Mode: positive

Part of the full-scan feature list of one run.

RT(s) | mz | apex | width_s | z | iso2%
1014 | 732.726 | 1.6e1 | 5 | - | -
1014 | 567.579 | 1.4e1 | 4 | - | -
1015 | 648.636 | 3.5e1 | 7 | - | -
1015 | 552.557 | 3.2e1 | 9 | - | -
1015 | 565.542 | 2.3e1 | 6 | - | -
1015 | 674.647 | 2.3e1 | 6 | - | -
1015 | 665.668 | 2.0e1 | 4 | - | -
1015 | 573.531 | 1.3e1 | 6 | - | -
1015 | 750.729 | 1.2e1 | 5 | - | -
1015 | 716.739 | 1.1e1 | 4 | - | -
1015 | 226.955 | 1.0e1 | 5 | - | -
1015 | 607.594 | 3.2e1 | 4 | - | -
1015 | 623.617 | 2.9e1 | 4 | - | -
1015 | 609.619 | 2.8e1 | 5 | - | -
1015 | 562.542 | 2.7e1 | 6 | - | -
1015 | 487.372 | 1.6e1 | 4 | - | -
1015 | 518.478 | 1.3e1 | 3 | - | -
1015 | 124.092 | 1.2e1 | 4 | - | -
1015 | 511.495 | 1.1e1 | 4 | - | -
1015 | 808.725 | 1.0e1 | 5 | - | -
1016 | 622.625 | 3.7e1 | 9 | - | -
1016 | 646.616 | 3.7e1 | 4 | - | -
1016 | 568.581 | 2.8e1 | 5 | - | -
1016 | 671.629 | 2.0e1 | 5 | - | -
1016 | 640.679 | 1.2e1 | 5 | - | -
1016 | 158.966 | 9.1e0 | 9 | - | -
1016 | 470.470 | 8.1e0 | 5 | - | -
1016 | 636.654 | 3.7e1 | 3 | - | -
1016 | 604.590 | 3.0e1 | 3 | - | -
1016 | 611.561 | 2.0e1 | 4 | - | -
1016 | 563.529 | 1.6e1 | 2 | - | -
1017 | 182.192 | 3.5e1 | 12 | - | -
1017 | 564.555 | 3.3e1 | 5 | - | -
1017 | 273.169 | 2.9e1 | 6 | - | -
1017 | 716.703 | 1.4e1 | 4 | - | -
1017 | 557.454 | 1.2e1 | 5 | - | -
1017 | 686.658 | 2.0e1 | 9 | - | -
1017 | 540.546 | 2.0e1 | 3 | - | -
1018 | 494.487 | 9.1e0 | 6 | - | -
1019 | 698.668 | 2.6e1 | 2 | - | -
1019 | 560.536 | 1.7e1 | 4 | - | -
1019 | 147.937 | 1.4e1 | 10 | - | -
1020 | 193.164 | 3.6e1 | 5 | - | -
1020 | 360.327 | 3.6e1 | 3 | - | -
1020 | 496.477 | 1.6e1 | 3 | - | -
1020 | 601.553 | 1.9e1 | 4 | - | -
1020 | 813.675 | 1.0e1 | 5 | - | -
1021 | 534.506 | 2.0e1 | 5 | - | -
1021 | 331.216 | 1.3e1 | 3 | - | -
1022 | 575.532 | 2.7e1 | 10 | - | -
1022 | 588.557 | 2.2e1 | 6 | - | -
1022 | 393.306 | 2.1e1 | 4 | - | -
1022 | 578.584 | 3.6e1 | 5 | - | -
1022 | 533.485 | 1.5e1 | 6 | - | -
1023 | 648.654 | 3.7e1 | 5 | - | -
1023 | 690.671 | 3.1e1 | 5 | - | -
1023 | 710.675 | 2.3e1 | 2 | - | -
1023 | 693.650 | 2.2e1 | 4 | - | -
1023 | 545.484 | 2.0e1 | 4 | - | -
1023 | 359.239 | 1.5e1 | 2 | - | -
1024 | 646.620 | 3.8e1 | 3 | - | -
1024 | 602.567 | 2.8e1 | 9 | - | -
1024 | 698.647 | 1.9e1 | 8 | - | -
1024 | 715.656 | 1.5e1 | 4 | - | -
1024 | 514.542 | 1.2e1 | 4 | - | -
1024 | 661.656 | 2.2e1 | 4 | - | -
1024 | 518.466 | 1.3e1 | 2 | - | -
1024 | 507.466 | 1.1e1 | 5 | - | -
1024 | 710.526 | 9.1e0 | 3 | - | -
1025 | 575.518 | 3.5e1 | 5 | - | -
1025 | 552.542 | 3.1e1 | 8 | - | -
1025 | 688.649 | 3.1e1 | 3 | - | -
1025 | 524.522 | 2.4e1 | 4 | - | -
1025 | 631.593 | 2.3e1 | 5 | - | -
1025 | 585.520 | 2.2e1 | 5 | - | -
1025 | 597.616 | 2.1e1 | 2 | - | -
1025 | 556.586 | 1.7e1 | 3 | - | -
1025 | 705.700 | 1.7e1 | 4 | - | -
1025 | 573.518 | 1.6e1 | 9 | - | -
1025 | 645.613 | 2.9e1 | 10 | - | -
1025 | 738.705 | 2.0e1 | 4 | - | -
1025 | 713.665 | 1.2e1 | 10 | - | -
1026 | 548.527 | 2.7e1 | 7 | - | -
1026 | 553.550 | 2.3e1 | 5 | - | -
1026 | 599.521 | 1.8e1 | 3 | - | -
1026 | 625.539 | 1.5e1 | 5 | - | -
1026 | 582.600 | 3.6e1 | 8 | - | -
1026 | 692.701 | 3.3e1 | 4 | - | -
1026 | 743.495 | 3.3e1 | 4 | - | -
1026 | 680.479 | 2.5e1 | 4 | - | -
1026 | 657.618 | 2.0e1 | 8 | - | -
1026 | 525.518 | 2.0e1 | 11 | - | -
1026 | 725.685 | 1.3e1 | 4 | - | -
1026 | 429.310 | 9.1e0 | 4 | - | -
1027 | 631.608 | 3.1e1 | 3 | - | -
1027 | 663.658 | 3.0e1 | 5 | - | -
1027 | 443.344 | 2.9e1 | 5 | - | -
1027 | 701.656 | 2.4e1 | 3 | - | -
1027 | 671.622 | 2.3e1 | 8 | - | -
1027 | 102.093 | 2.1e1 | 6 | - | -
1027 | 250.185 | 2.3e1 | 7 | - | -
1027 | 736.541 | 2.0e1 | 3 | - | -
1027 | 691.666 | 1.9e1 | 5 | - | -
1027 | 699.663 | 1.9e1 | 5 | - | -
1027 | 129.994 | 1.5e1 | 11 | - | -
1027 | 421.341 | 1.3e1 | 4 | - | -
1028 | 605.578 | 3.6e1 | 3 | - | -
1028 | 615.559 | 3.0e1 | 4 | - | -
1028 | 656.619 | 2.9e1 | 5 | - | -
1028 | 441.311 | 2.9e1 | 7 | - | -
1028 | 522.512 | 2.4e1 | 8 | - | -
1028 | 531.449 | 2.2e1 | 3 | - | -
1028 | 611.639 | 1.8e1 | 4 | - | -
1028 | 619.461 | 1.6e1 | 5 | - | -
1028 | 112.108 | 1.3e1 | 4 | - | -
1028 | 182.191 | 3.6e1 | 4 | - | -
1028 | 548.515 | 2.9e1 | 20 | - | -
1028 | 669.604 | 2.2e1 | 6 | - | -
1028 | 716.711 | 1.9e1 | 5 | - | -
1028 | 129.989 | 1.8e1 | 4 | - | -
1029 | 563.538 | 3.2e1 | 6 | - | -
1029 | 641.583 | 2.6e1 | 6 | - | -
1029 | 537.517 | 2.6e1 | 3 | - | -
1029 | 549.511 | 2.5e1 | 4 | - | -
1029 | 682.646 | 2.0e1 | 4 | - | -
1029 | 700.665 | 1.9e1 | 5 | - | -
1029 | 698.227 | 1.9e1 | 6 | - | -
1029 | 414.273 | 1.4e1 | 3 | - | -
1029 | 720.704 | 2.6e1 | 10 | - | -
1029 | 524.515 | 2.4e1 | 5 | - | -
1029 | 546.503 | 2.2e1 | 8 | - | -
1029 | 521.491 | 1.9e1 | 11 | - | -
1029 | 158.969 | 1.9e1 | 5 | - | -
1029 | 569.483 | 1.2e1 | 5 | - | -
1029 | 105.961 | 1.1e1 | 5 | - | -
1030 | 616.570 | 3.2e1 | 4 | - | -
1030 | 570.596 | 3.0e1 | 7 | - | -
1030 | 505.440 | 1.6e1 | 5 | - | -
1030 | 520.488 | 1.6e1 | 3 | - | -
1030 | 173.084 | 1.1e1 | 9 | - | -
1030 | 149.937 | 1.0e1 | 7 | - | -
1030 | 623.637 | 3.7e1 | 3 | - | -
1030 | 684.208 | 3.6e1 | 7 | - | -
1030 | 647.617 | 3.4e1 | 6 | - | -
1030 | 659.620 | 2.9e1 | 4 | - | -
1030 | 587.527 | 2.1e1 | 6 | - | -
1030 | 229.145 | 1.4e1 | 3 | - | -
1030 | 513.524 | 1.1e1 | 5 | - | -
1030 | 713.622 | 1.0e1 | 5 | - | -
1030 | 257.132 | 6.7e0 | 4 | - | -
1031 | 579.571 | 3.6e1 | 11 | - | -
1031 | 635.621 | 3.4e1 | 4 | - | -
1031 | 560.525 | 2.6e1 | 5 | - | -
1031 | 673.641 | 2.5e1 | 4 | - | -
1031 | 124.088 | 1.2e1 | 4 | - | -
1031 | 483.419 | 1.2e1 | 7 | - | -
1031 | 149.022 | 1.0e1 | 4 | - | -
1031 | 147.931 | 8.1e0 | 4 | - | -
1032 | 629.580 | 3.4e1 | 10 | - | -
1032 | 724.694 | 2.2e1 | 7 | - | -
1032 | 749.739 | 1.1e1 | 5 | - | -
1032 | 619.438 | 1.1e1 | 4 | - | -
1032 | 664.469 | 9.1e0 | 5 | - | -
1032 | 601.554 | 2.6e1 | 5 | - | -
1032 | 685.623 | 2.0e1 | 10 | - | -
1032 | 762.739 | 1.7e1 | 4 | - | -
1032 | 378.355 | 1.1e1 | 6 | - | -
1033 | 645.605 | 3.1e1 | 4 | - | -
1033 | 623.626 | 2.7e1 | 5 | - | -
1033 | 642.598 | 2.6e1 | 6 | - | -
1033 | 512.526 | 2.1e1 | 3 | - | -
1033 | 656.609 | 3.0e1 | 5 | - | -
1033 | 630.597 | 2.9e1 | 3 | - | -
1033 | 535.503 | 2.2e1 | 9 | - | -
1033 | 514.537 | 1.2e1 | 4 | - | -
1034 | 563.535 | 2.9e1 | 6 | - | -
1034 | 643.599 | 2.3e1 | 5 | - | -
1034 | 752.705 | 1.5e1 | 3 | - | -
1034 | 601.544 | 3.0e1 | 4 | - | -
1034 | 663.650 | 3.0e1 | 5 | - | -
1034 | 355.288 | 2.6e1 | 3 | - | -
1034 | 215.125 | 2.1e1 | 4 | - | -
1034 | 557.487 | 1.1e1 | 2 | - | -
1034 | 771.668 | 1.1e1 | 4 | - | -
1035 | 644.620 | 3.5e1 | 3 | - | -
1035 | 664.664 | 3.5e1 | 3 | - | -
1035 | 700.660 | 2.8e1 | 5 | - | -
1035 | 734.702 | 2.1e1 | 5 | - | -
1035 | 359.237 | 1.5e1 | 6 | - | -
1035 | 362.930 | 1.2e1 | 5 | - | -
1035 | 487.369 | 3.5e1 | 3 | - | -
1035 | 617.590 | 3.1e1 | 9 | - | -
1035 | 103.958 | 3.0e1 | 20 | - | -
1035 | 534.496 | 2.6e1 | 6 | - | -
1036 | 616.576 | 3.7e1 | 4 | - | -
1036 | 551.537 | 2.8e1 | 3 | - | -
1036 | 603.568 | 3.2e1 | 5 | - | -
1036 | 663.665 | 3.0e1 | 6 | - | -
1036 | 522.509 | 2.4e1 | 7 | - | -
1036 | 724.708 | 2.2e1 | 4 | - | -
